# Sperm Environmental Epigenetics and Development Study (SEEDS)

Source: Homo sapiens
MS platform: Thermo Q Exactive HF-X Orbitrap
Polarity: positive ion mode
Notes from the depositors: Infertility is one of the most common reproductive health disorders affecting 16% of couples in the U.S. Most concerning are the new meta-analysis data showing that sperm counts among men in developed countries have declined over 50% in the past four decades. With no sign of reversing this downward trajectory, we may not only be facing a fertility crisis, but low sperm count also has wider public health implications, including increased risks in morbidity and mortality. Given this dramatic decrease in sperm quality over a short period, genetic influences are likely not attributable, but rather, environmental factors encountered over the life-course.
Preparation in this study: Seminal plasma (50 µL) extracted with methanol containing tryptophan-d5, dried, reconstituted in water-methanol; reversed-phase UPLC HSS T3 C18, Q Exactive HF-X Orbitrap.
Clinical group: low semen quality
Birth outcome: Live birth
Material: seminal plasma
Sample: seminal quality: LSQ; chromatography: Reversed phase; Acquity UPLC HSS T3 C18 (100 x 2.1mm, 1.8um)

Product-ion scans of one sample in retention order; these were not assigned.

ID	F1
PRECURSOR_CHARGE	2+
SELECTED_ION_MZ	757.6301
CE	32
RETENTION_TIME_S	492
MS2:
110.0714 <100>
129.1021 <83>
136.0751 <53>
120.0805 <50>
753.6292 <34>
744.3679 <25>
753.3701 <24>
249.1005 <17>
201.1233 <16>
226.1207 <16>
245.0772 <15>
748.8583 <15>
147.0773 <14>
979.9937 <14>
678.3701 <14>
358.1575 <13>
740.3726 <12>
230.1119 <12>
//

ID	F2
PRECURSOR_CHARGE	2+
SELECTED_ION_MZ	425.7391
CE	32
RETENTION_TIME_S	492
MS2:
170.0599 <100>
417.2285 <69>
159.0914 <56>
425.7389 <46>
132.0809 <38>
249.1459 <37>
417.7249 <26>
402.7353 <24>
408.2250 <24>
110.0714 <20>
664.3847 <16>
462.2899 <15>
72.0810 <12>
403.2328 <10>
565.3293 <10>
347.1501 <9>
226.1934 <9>
353.2003 <9>
//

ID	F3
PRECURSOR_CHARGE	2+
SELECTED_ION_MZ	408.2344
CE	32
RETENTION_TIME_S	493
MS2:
86.0965 <100>
132.1021 <30>
84.0444 <21>
101.0710 <12>
571.2852 <8>
286.1454 <6>
245.1864 <6>
171.1126 <6>
129.0661 <6>
230.6300 <5>
460.2517 <5>
443.2252 <4>
213.1122 <4>
198.0869 <4>
222.1168 <4>
216.0978 <4>
197.1286 <3>
87.1006 <3>
//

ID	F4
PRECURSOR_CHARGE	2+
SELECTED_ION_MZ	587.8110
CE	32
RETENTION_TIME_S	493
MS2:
587.8120 <100>
84.0808 <19>
120.0809 <18>
129.1023 <14>
231.1126 <13>
460.2802 <10>
110.0714 <6>
147.1131 <6>
130.0863 <6>
458.7637 <5>
84.0443 <4>
235.1204 <4>
585.3287 <4>
315.1976 <4>
332.1916 <4>
442.2703 <3>
567.3126 <3>
186.0916 <3>
//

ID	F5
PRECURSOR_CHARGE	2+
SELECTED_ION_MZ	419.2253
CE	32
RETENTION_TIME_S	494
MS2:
86.0965 <100>
724.3600 <24>
171.1127 <11>
132.1021 <10>
667.3403 <9>
593.2676 <7>
498.1925 <7>
339.6808 <7>
565.2731 <7>
725.3679 <6>
116.0709 <5>
611.2807 <5>
143.1185 <5>
452.1797 <4>
706.3455 <4>
678.3452 <4>
370.1363 <3>
297.1343 <3>
//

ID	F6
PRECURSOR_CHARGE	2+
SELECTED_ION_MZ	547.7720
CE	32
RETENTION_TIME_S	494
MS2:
136.0758 <100>
133.0610 <64>
296.1241 <34>
86.0963 <20>
110.0713 <17>
279.0968 <13>
87.0544 <10>
230.1145 <10>
119.0812 <10>
358.1609 <9>
84.0440 <9>
245.0771 <8>
345.1390 <8>
120.0809 <8>
129.1027 <7>
700.3450 <7>
119.0491 <7>
655.3073 <7>
//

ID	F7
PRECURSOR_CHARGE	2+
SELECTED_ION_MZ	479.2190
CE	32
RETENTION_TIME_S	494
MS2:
156.0770 <100>
86.0964 <71>
455.2240 <54>
247.1077 <44>
136.0757 <39>
110.0714 <37>
201.1241 <19>
269.1615 <18>
275.1009 <15>
390.1274 <15>
88.0393 <8>
456.2299 <8>
568.3079 <8>
340.1992 <7>
84.0445 <6>
936.4187 <6>
683.3240 <5>
437.2067 <5>
//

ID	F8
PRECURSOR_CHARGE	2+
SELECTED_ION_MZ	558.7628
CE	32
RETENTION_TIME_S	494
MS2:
86.0966 <100>
84.0446 <87>
136.0759 <82>
84.0809 <64>
119.0816 <56>
120.0807 <52>
129.1020 <52>
887.4128 <51>
110.0714 <49>
230.1124 <36>
133.0610 <35>
101.0709 <34>
245.0776 <30>
195.0778 <20>
744.3754 <19>
558.7570 <17>
888.4066 <17>
318.1070 <17>
//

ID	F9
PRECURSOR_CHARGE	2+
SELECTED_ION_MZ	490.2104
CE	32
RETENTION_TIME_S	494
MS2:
490.2061 <100>
156.0769 <91>
110.0716 <69>
86.0966 <29>
640.2233 <20>
412.1124 <15>
247.1084 <10>
136.0761 <9>
269.1618 <9>
201.1237 <8>
340.1238 <8>
84.0444 <7>
455.2249 <7>
796.3447 <6>
641.2256 <6>
477.2048 <6>
129.1030 <6>
824.3324 <6>
//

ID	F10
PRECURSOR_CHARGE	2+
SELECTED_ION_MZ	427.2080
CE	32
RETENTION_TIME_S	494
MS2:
427.2083 <100>
370.6667 <49>
86.0964 <29>
314.1244 <27>
305.1184 <19>
291.1212 <17>
347.6628 <17>
227.0925 <13>
371.1699 <13>
291.6143 <12>
305.6164 <9>
361.6595 <8>
362.1522 <7>
314.6235 <6>
241.0899 <5>
348.1608 <5>
282.6086 <5>
418.6965 <5>
//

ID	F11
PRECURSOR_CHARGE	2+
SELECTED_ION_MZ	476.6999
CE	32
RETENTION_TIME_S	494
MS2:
476.7008 <100>
468.1879 <95>
432.1954 <70>
468.6895 <45>
396.6770 <41>
72.0809 <22>
432.6945 <20>
84.0441 <16>
459.1941 <15>
102.0550 <13>
423.1880 <11>
354.0612 <11>
253.1203 <9>
86.0965 <9>
397.1759 <8>
140.0711 <8>
360.6499 <8>
410.1786 <8>
//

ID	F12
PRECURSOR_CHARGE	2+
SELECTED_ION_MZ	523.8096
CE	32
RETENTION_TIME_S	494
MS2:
86.0965 <100>
523.8036 <47>
110.0711 <45>
129.1027 <37>
120.0810 <33>
84.0446 <30>
84.0809 <26>
136.0764 <26>
201.1246 <19>
102.0555 <15>
261.1583 <13>
673.3023 <12>
101.0719 <12>
195.0874 <11>
424.2173 <10>
147.1132 <9>
185.1651 <9>
460.2855 <8>
//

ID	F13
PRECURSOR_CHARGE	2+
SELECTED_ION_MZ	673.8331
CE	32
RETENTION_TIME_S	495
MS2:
469.1947 <100>
666.3234 <74>
582.2775 <57>
129.1025 <55>
356.1071 <55>
136.0760 <42>
441.1974 <34>
765.3873 <34>
110.0716 <31>
243.1441 <30>
227.0672 <25>
102.0553 <24>
226.1215 <23>
503.2585 <22>
130.0494 <19>
389.2025 <18>
120.0805 <17>
147.0757 <16>
//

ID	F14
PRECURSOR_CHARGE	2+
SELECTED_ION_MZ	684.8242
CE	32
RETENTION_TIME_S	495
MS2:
684.8256 <100>
110.0711 <33>
666.3577 <15>
101.0712 <13>
129.1030 <13>
201.1244 <12>
832.1256 <12>
136.0767 <12>
667.3440 <12>
787.3626 <11>
102.0551 <11>
130.0506 <10>
831.7913 <9>
688.3064 <9>
120.0813 <9>
356.1124 <8>
469.1964 <8>
472.1795 <8>
//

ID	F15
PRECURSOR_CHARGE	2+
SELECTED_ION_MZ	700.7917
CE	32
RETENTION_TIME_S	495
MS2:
201.1236 <100>
110.0714 <71>
851.7881 <66>
852.1260 <59>
101.0711 <38>
132.1020 <34>
851.4514 <34>
852.4619 <31>
129.1022 <27>
809.1025 <24>
809.4401 <22>
245.1856 <20>
462.2953 <19>
460.2793 <18>
229.1189 <18>
852.7929 <17>
808.7646 <15>
809.7772 <14>
//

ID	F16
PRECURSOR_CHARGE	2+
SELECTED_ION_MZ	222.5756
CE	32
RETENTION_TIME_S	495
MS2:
225.0430 <100>
84.0444 <12>
227.0221 <10>
207.0318 <7>
215.5682 <4>
209.0114 <3>
128.0363 <2>
172.0279 <2>
190.0378 <2>
206.5630 <2>
119.0314 <1>
329.0774 <1>
116.0707 <1>
120.0804 <1>
137.0485 <1>
303.1031 <1>
216.0691 <1>
//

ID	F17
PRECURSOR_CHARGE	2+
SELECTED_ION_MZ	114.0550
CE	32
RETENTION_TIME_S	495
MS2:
114.0528 <100>
82.0287 <91>
79.0542 <46>
68.0499 <44>
86.0714 <43>
96.0803 <39>
69.0703 <37>
86.0600 <29>
96.0448 <24>
97.0646 <19>
55.0185 <19>
70.0655 <11>
171.4124 <9>
63.7613 <9>
72.0445 <9>
59.2815 <8>
77.1639 <8>
68.0569 <8>
//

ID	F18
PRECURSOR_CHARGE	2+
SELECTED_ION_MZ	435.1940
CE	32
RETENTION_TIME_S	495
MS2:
86.0961 <100>
313.1052 <87>
313.6071 <32>
299.1040 <31>
391.1671 <27>
101.0709 <25>
369.6488 <23>
72.0811 <22>
84.0445 <20>
376.1660 <20>
467.1393 <19>
226.0749 <17>
417.2260 <16>
355.6486 <16>
304.1023 <16>
298.1027 <14>
220.0744 <13>
110.0714 <13>
//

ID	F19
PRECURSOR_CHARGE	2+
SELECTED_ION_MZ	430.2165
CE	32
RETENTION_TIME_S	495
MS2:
412.1163 <100>
86.0962 <49>
402.0971 <44>
289.0510 <35>
329.0819 <33>
837.4364 <29>
347.0949 <27>
416.1437 <25>
838.4446 <20>
288.0443 <18>
287.0360 <18>
302.7825 <17>
305.0434 <16>
232.0266 <15>
285.0911 <14>
141.9816 <14>
414.1156 <13>
465.4377 <12>
//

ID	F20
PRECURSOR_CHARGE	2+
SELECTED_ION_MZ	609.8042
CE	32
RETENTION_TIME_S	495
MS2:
86.0964 <100>
469.1929 <84>
129.1024 <67>
538.2628 <48>
136.0755 <47>
356.1087 <46>
582.2770 <36>
226.1188 <31>
637.3306 <30>
441.1996 <29>
261.1556 <29>
243.1432 <28>
102.0549 <27>
227.0668 <22>
521.2338 <17>
470.1936 <16>
375.1979 <15>
750.4039 <15>
//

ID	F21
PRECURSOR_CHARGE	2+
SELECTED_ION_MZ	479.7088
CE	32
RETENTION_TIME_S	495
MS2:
156.0768 <100>
86.0965 <84>
110.0721 <65>
455.2262 <51>
136.0770 <44>
247.1089 <35>
452.1184 <29>
434.0978 <27>
479.7096 <24>
173.0918 <22>
351.0661 <21>
187.1093 <19>
275.1023 <18>
461.2544 <17>
203.0699 <16>
201.1246 <16>
217.1027 <15>
269.1640 <15>
//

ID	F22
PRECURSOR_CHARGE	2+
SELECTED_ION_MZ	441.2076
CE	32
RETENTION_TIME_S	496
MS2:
441.2051 <100>
84.0808 <31>
302.7878 <19>
70.0657 <18>
215.8115 <18>
859.4273 <17>
417.7016 <15>
151.1894 <14>
110.0715 <14>
87.3585 <13>
92.0601 <12>
//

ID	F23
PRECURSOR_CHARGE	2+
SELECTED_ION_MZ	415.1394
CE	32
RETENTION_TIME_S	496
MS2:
86.0962 <100>
302.1427 <89>
120.0649 <75>
225.3429 <47>
162.5150 <46>
83.0987 <42>
//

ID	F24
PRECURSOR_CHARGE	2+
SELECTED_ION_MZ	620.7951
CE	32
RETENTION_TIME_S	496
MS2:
620.7946 <100>
86.0964 <40>
110.0715 <24>
129.1023 <23>
120.0808 <20>
612.2849 <16>
136.0756 <14>
102.0551 <12>
602.3309 <12>
772.3972 <11>
659.3148 <10>
356.1053 <10>
469.1961 <9>
560.2448 <8>
185.1653 <7>
612.7836 <7>
527.2590 <6>
378.0919 <6>
//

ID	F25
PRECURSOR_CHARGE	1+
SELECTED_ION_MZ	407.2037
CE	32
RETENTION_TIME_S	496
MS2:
407.2036 <100>
86.0960 <2>
389.1944 <2>
273.1093 <1>
87.9365 <1>
//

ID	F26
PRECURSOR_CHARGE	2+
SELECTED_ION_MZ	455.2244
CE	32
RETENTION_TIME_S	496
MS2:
84.0443 <100>
164.0818 <89>
86.0965 <76>
136.0875 <67>
132.1020 <55>
101.0709 <51>
277.1666 <47>
243.1339 <37>
129.0662 <24>
197.1286 <24>
460.2334 <23>
391.2092 <20>
478.2411 <19>
606.2931 <19>
334.1705 <19>
242.1499 <18>
316.6432 <18>
588.2881 <18>
//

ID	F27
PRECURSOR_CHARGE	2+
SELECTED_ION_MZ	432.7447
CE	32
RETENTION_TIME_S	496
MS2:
207.1129 <100>
133.0610 <92>
136.0756 <77>
245.0769 <63>
129.1023 <50>
120.0809 <42>
86.0965 <40>
358.1608 <39>
217.0815 <27>
87.0556 <26>
240.1349 <23>
101.0718 <20>
471.2443 <18>
260.1958 <18>
84.0808 <16>
235.1074 <15>
296.1241 <15>
279.0983 <13>
//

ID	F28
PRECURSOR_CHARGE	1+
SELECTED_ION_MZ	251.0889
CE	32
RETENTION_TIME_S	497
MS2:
206.9806 <100>
188.9694 <67>
236.9925 <65>
218.9807 <58>
98.9839 <21>
84.0445 <17>
233.0766 <15>
173.0110 <14>
174.9556 <13>
192.9623 <12>
206.9412 <12>
202.9837 <10>
193.0847 <10>
113.9434 <9>
191.8177 <9>
51.9070 <8>
//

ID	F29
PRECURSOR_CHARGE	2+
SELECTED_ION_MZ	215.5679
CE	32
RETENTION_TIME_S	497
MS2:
84.0809 <100>
84.0444 <45>
127.1231 <43>
129.1385 <35>
141.1384 <28>
99.0798 <26>
182.9415 <25>
168.9252 <16>
200.9495 <16>
84.9600 <15>
182.9039 <14>
186.9349 <13>
128.0373 <13>
188.0278 <13>
198.1976 <12>
184.9137 <11>
187.0264 <10>
201.0443 <9>
//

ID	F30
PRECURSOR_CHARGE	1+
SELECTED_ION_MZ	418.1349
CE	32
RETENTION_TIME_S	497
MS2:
418.1347 <100>
160.0345 <52>
321.0842 <5>
390.1454 <3>
241.0983 <1>
86.0960 <1>
293.0902 <1>
70.0649 <1>
91.0547 <1>
303.0699 <1>
110.0718 <1>
362.1413 <1>
216.8093 <1>
215.0800 <1>
225.0244 <1>
51.9493 <1>
74.0600 <1>
160.0107 <1>
//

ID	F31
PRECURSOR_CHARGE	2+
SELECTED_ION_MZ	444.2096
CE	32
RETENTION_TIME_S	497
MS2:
412.1181 <100>
430.1291 <92>
217.0821 <60>
245.0770 <39>
329.0807 <37>
643.3444 <37>
347.0905 <26>
86.0963 <23>
181.0610 <21>
133.0611 <19>
136.0755 <18>
88.0394 <17>
155.0426 <17>
530.2642 <16>
172.0284 <14>
318.1060 <14>
428.1336 <12>
358.1580 <12>
//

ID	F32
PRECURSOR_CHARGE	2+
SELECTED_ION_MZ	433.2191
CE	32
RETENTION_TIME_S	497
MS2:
133.0610 <100>
136.0758 <93>
245.0768 <68>
358.1602 <50>
86.0965 <36>
217.0822 <35>
207.1128 <26>
87.0554 <20>
471.2466 <19>
296.1252 <17>
279.0971 <14>
72.0809 <12>
129.1022 <11>
120.0810 <9>
227.1751 <8>
88.0389 <8>
181.0599 <7>
246.0789 <6>
//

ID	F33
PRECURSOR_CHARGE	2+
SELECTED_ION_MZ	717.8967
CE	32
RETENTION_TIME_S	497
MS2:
129.1023 <100>
136.0758 <79>
120.0808 <48>
235.1453 <34>
110.0714 <32>
695.8441 <25>
745.3773 <24>
263.1402 <21>
201.1239 <19>
801.9146 <16>
696.3417 <16>
226.1210 <16>
185.1653 <16>
216.1363 <16>
331.1600 <14>
802.4192 <14>
245.0762 <13>
695.3519 <13>
//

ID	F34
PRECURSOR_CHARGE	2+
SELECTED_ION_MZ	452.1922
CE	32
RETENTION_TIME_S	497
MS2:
452.1900 <100>
443.6788 <94>
407.6862 <51>
285.6516 <49>
341.6598 <34>
350.1727 <33>
444.1785 <32>
372.1669 <24>
386.1660 <20>
408.1880 <20>
306.1422 <16>
107.0494 <12>
341.1658 <12>
321.6440 <12>
400.1609 <12>
286.1526 <12>
395.1729 <12>
290.6444 <11>
//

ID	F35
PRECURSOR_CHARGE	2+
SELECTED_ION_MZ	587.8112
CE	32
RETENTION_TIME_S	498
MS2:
587.8104 <100>
84.0808 <19>
120.0810 <18>
129.1024 <16>
110.0715 <13>
231.1119 <12>
460.2812 <10>
84.0445 <6>
147.1123 <6>
130.0862 <6>
235.1190 <5>
458.7585 <5>
86.0963 <4>
186.0903 <4>
315.1940 <4>
585.3240 <4>
332.1927 <4>
442.2695 <3>
//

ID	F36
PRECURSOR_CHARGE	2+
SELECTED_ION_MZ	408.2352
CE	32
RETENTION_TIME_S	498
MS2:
86.0968 <100>
132.1015 <47>
302.7644 <37>
302.8312 <36>
128.0348 <34>
331.3692 <31>
84.0445 <30>
511.9236 <26>
//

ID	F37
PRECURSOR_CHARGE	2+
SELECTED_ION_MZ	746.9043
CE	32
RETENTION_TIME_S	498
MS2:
746.9073 <100>
129.1024 <31>
207.1128 <26>
116.0707 <11>
120.0810 <11>
363.1664 <9>
234.1082 <8>
235.1075 <8>
186.1240 <8>
147.0764 <5>
419.2240 <5>
240.1334 <4>
548.2675 <4>
130.0495 <4>
673.8702 <3>
110.0713 <3>
214.1545 <3>
374.1707 <3>
//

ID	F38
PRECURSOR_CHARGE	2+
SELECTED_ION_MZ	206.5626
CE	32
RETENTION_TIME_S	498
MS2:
191.9721 <100>
177.9567 <91>
145.9667 <73>
127.9563 <47>
159.9462 <41>
163.9773 <27>
144.9590 <14>
192.9707 <14>
141.9357 <14>
178.9564 <12>
83.9301 <12>
173.9618 <12>
116.0528 <12>
84.0445 <10>
146.9682 <9>
84.9597 <7>
146.9962 <7>
102.9481 <7>
//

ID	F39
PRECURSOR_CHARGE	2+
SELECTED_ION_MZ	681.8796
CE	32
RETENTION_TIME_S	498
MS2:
681.8785 <100>
201.1234 <39>
460.2808 <31>
110.0714 <8>
229.1186 <6>
461.2849 <6>
622.3495 <5>
672.8705 <5>
673.3665 <5>
141.1022 <4>
183.1129 <4>
1134.6332 <4>
343.1612 <3>
156.1021 <3>
129.1026 <3>
1020.5959 <3>
567.8192 <3>
616.3711 <3>
//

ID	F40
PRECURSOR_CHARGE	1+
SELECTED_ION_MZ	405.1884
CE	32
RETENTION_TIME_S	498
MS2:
405.1880 <100>
277.1058 <5>
70.0655 <4>
116.0717 <4>
240.2465 <3>
//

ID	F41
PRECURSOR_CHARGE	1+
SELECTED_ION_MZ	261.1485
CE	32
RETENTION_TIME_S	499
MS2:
261.1464 <100>
163.0755 <35>
233.1540 <26>
243.1380 <24>
201.1272 <20>
135.0807 <18>
137.0600 <15>
165.0912 <12>
69.0702 <12>
159.1178 <10>
121.0644 <10>
93.0699 <10>
173.1340 <10>
215.1436 <10>
147.0810 <7>
131.0864 <7>
161.0956 <7>
145.0648 <7>
//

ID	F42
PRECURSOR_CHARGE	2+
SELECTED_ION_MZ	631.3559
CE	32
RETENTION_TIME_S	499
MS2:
631.3569 <100>
201.1234 <44>
460.2813 <30>
129.1024 <21>
110.0716 <20>
120.0810 <15>
136.0755 <14>
622.8458 <7>
1033.5770 <6>
229.1170 <6>
622.3447 <6>
517.3024 <5>
461.2808 <5>
141.1029 <5>
919.5387 <5>
87.0555 <4>
101.0712 <4>
88.0394 <4>
//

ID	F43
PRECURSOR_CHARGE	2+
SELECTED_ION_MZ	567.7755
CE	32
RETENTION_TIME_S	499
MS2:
120.0809 <100>
86.0963 <47>
129.1020 <43>
159.0920 <41>
110.0716 <37>
147.0773 <34>
84.0444 <30>
84.0808 <29>
831.4281 <23>
130.0488 <23>
495.2349 <21>
165.1018 <17>
567.7806 <17>
509.2391 <13>
702.3859 <13>
287.1403 <12>
118.0861 <11>
201.1245 <11>
//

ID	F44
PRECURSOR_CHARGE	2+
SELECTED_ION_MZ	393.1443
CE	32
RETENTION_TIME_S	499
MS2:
116.0706 <100>
412.1184 <36>
430.1275 <23>
70.0652 <18>
329.0791 <12>
231.1120 <7>
347.0930 <7>
120.0817 <7>
413.1147 <5>
303.1032 <5>
172.0278 <4>
149.0231 <4>
431.1265 <3>
117.0722 <3>
250.1061 <3>
374.1745 <3>
285.0918 <2>
297.0550 <2>
//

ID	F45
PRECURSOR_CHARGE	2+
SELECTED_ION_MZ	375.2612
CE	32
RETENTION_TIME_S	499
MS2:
116.0707 <100>
117.0742 <36>
232.1161 <18>
70.0653 <13>
120.0809 <12>
121.0843 <10>
231.1135 <8>
83.0492 <5>
71.0685 <3>
260.1108 <3>
84.0445 <3>
187.0947 <2>
591.4272 <2>
116.1021 <1>
158.1183 <1>
116.1082 <1>
186.0915 <1>
//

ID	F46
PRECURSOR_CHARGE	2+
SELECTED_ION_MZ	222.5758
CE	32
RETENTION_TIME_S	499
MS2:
225.0429 <100>
84.0444 <39>
215.5681 <15>
207.0316 <11>
172.0283 <10>
227.0217 <8>
128.0361 <8>
206.5624 <7>
329.0795 <7>
119.0310 <5>
190.0388 <5>
120.0808 <4>
209.0113 <4>
137.0498 <4>
303.0990 <4>
116.0708 <4>
347.0911 <4>
216.0715 <3>
//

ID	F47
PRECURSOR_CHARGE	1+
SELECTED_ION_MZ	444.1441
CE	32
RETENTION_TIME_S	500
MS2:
412.1180 <100>
430.1290 <78>
329.0810 <45>
347.0910 <31>
172.0281 <21>
285.0894 <11>
303.1009 <10>
301.0852 <10>
319.0956 <9>
190.0391 <9>
217.0824 <7>
154.0180 <6>
416.1376 <6>
297.0548 <6>
269.0592 <6>
292.0858 <6>
184.0275 <5>
315.0655 <5>
//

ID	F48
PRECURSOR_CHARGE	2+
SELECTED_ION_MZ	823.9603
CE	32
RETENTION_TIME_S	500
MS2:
823.9577 <100>
120.0810 <43>
129.1022 <28>
276.1341 <26>
165.1027 <18>
147.0764 <11>
750.9370 <8>
240.1351 <6>
130.0499 <6>
259.1093 <6>
260.1617 <6>
216.0996 <5>
751.4160 <5>
742.4102 <5>
815.4368 <5>
389.2130 <4>
186.1254 <4>
759.4309 <4>
//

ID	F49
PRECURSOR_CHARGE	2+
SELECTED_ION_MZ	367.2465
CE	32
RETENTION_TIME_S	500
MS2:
335.1155 <100>
317.1052 <44>
349.1898 <38>
86.0966 <31>
358.2439 <24>
84.0812 <24>
353.1292 <21>
358.7431 <12>
110.0714 <12>
331.1839 <10>
310.7054 <9>
140.8237 <7>
84.2544 <7>
69.2344 <6>
53.3005 <6>
//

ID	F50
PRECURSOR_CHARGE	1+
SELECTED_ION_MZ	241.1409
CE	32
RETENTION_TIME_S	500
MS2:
209.1150 <100>
183.9129 <45>
177.0891 <41>
229.0015 <29>
227.0213 <26>
227.9390 <15>
201.9223 <14>
105.0336 <13>
211.0293 <7>
210.9877 <7>
55.9348 <5>
84.0446 <5>
//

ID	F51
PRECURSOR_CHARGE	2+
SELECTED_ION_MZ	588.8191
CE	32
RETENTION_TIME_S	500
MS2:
588.8199 <100>
84.0809 <20>
120.0809 <16>
129.1025 <14>
231.1130 <14>
462.2959 <10>
459.7701 <6>
110.0716 <6>
130.0862 <6>
147.1129 <5>
84.0445 <5>
332.1948 <4>
442.2492 <3>
444.2877 <3>
845.4498 <3>
86.0964 <3>
569.3284 <3>
580.3009 <3>
//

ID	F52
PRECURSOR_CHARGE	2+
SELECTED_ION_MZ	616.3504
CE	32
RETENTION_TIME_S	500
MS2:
616.3505 <100>
201.1238 <41>
460.2816 <27>
86.0965 <24>
110.0714 <17>
129.1025 <8>
229.1198 <7>
1003.5902 <7>
502.2952 <5>
120.0810 <5>
87.0553 <4>
705.4191 <4>
141.1030 <4>
461.2850 <4>
889.5436 <4>
136.0762 <4>
607.8383 <4>
1004.5911 <4>
//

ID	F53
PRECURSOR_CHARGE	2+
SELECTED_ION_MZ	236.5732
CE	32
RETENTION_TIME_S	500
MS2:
223.0636 <100>
207.0678 <22>
84.0441 <15>
222.9820 <14>
73.0469 <11>
107.0525 <10>
123.0408 <10>
204.9643 <8>
207.0313 <7>
225.0793 <6>
192.9640 <6>
215.5665 <5>
59.2655 <5>
59.2728 <5>
206.9799 <4>
255.0886 <4>
91.0573 <4>
174.9538 <4>
//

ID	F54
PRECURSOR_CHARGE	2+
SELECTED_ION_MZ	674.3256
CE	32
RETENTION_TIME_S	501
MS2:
469.1948 <100>
1181.6377 <93>
129.1022 <81>
141.1022 <81>
639.8456 <77>
110.0713 <71>
667.3044 <70>
169.0970 <62>
997.5443 <58>
582.2787 <56>
136.0753 <54>
674.3259 <52>
499.2800 <49>
247.1114 <48>
356.1086 <46>
244.1353 <39>
441.1973 <38>
766.3766 <38>
//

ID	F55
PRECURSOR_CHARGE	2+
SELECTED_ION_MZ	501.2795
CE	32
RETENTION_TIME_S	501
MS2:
72.0809 <100>
86.0965 <43>
700.3501 <15>
189.1236 <15>
90.0550 <14>
185.1653 <12>
101.0717 <10>
813.4253 <10>
231.0986 <9>
102.0553 <8>
360.1390 <7>
213.1597 <7>
84.0443 <7>
212.1017 <6>
795.4113 <4>
241.0819 <4>
682.3336 <4>
259.0925 <4>
//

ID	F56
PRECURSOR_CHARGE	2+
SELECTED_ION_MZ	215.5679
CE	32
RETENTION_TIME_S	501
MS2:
84.0809 <100>
155.0856 <63>
169.1016 <61>
84.0446 <43>
127.1235 <37>
129.1399 <27>
141.1395 <23>
99.0810 <19>
197.0962 <17>
182.9025 <15>
215.5685 <15>
168.9265 <14>
141.0712 <13>
173.0975 <13>
159.0816 <12>
173.1310 <12>
187.1115 <12>
129.0702 <12>
//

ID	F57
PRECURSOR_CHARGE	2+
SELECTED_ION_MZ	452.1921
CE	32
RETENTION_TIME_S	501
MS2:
336.1806 <100>
292.1543 <41>
81.0699 <24>
434.2603 <24>
107.0728 <19>
86.0960 <16>
120.0832 <12>
209.1052 <12>
583.4032 <12>
166.0888 <11>
70.0657 <11>
113.2610 <10>
67.7877 <10>
//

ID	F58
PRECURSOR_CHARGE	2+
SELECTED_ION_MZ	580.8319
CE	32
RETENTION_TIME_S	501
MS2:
580.8325 <100>
201.1234 <51>
460.2807 <26>
86.0965 <19>
932.5467 <9>
110.0713 <8>
229.1184 <6>
634.3802 <6>
461.2859 <5>
818.5098 <5>
523.3176 <5>
88.0393 <5>
466.7764 <4>
183.1125 <4>
141.1025 <4>
506.2867 <4>
156.1021 <4>
87.0553 <4>
//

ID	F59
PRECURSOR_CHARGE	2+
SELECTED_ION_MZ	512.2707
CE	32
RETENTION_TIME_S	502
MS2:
72.0809 <100>
185.1650 <75>
86.0965 <74>
811.3840 <44>
722.3184 <28>
835.4086 <27>
110.0710 <23>
84.0439 <21>
213.1599 <20>
683.3206 <18>
794.3572 <16>
201.1222 <15>
101.0712 <14>
694.3376 <13>
84.0803 <11>
807.4220 <11>
90.0549 <10>
812.3663 <10>
//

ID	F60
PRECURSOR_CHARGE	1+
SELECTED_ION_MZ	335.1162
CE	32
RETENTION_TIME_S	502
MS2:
317.1028 <100>
72.9372 <28>
317.2021 <21>
237.0582 <21>
299.1986 <18>
178.9793 <18>
291.1308 <17>
91.0546 <15>
142.9797 <14>
60.8949 <10>
203.0467 <10>
//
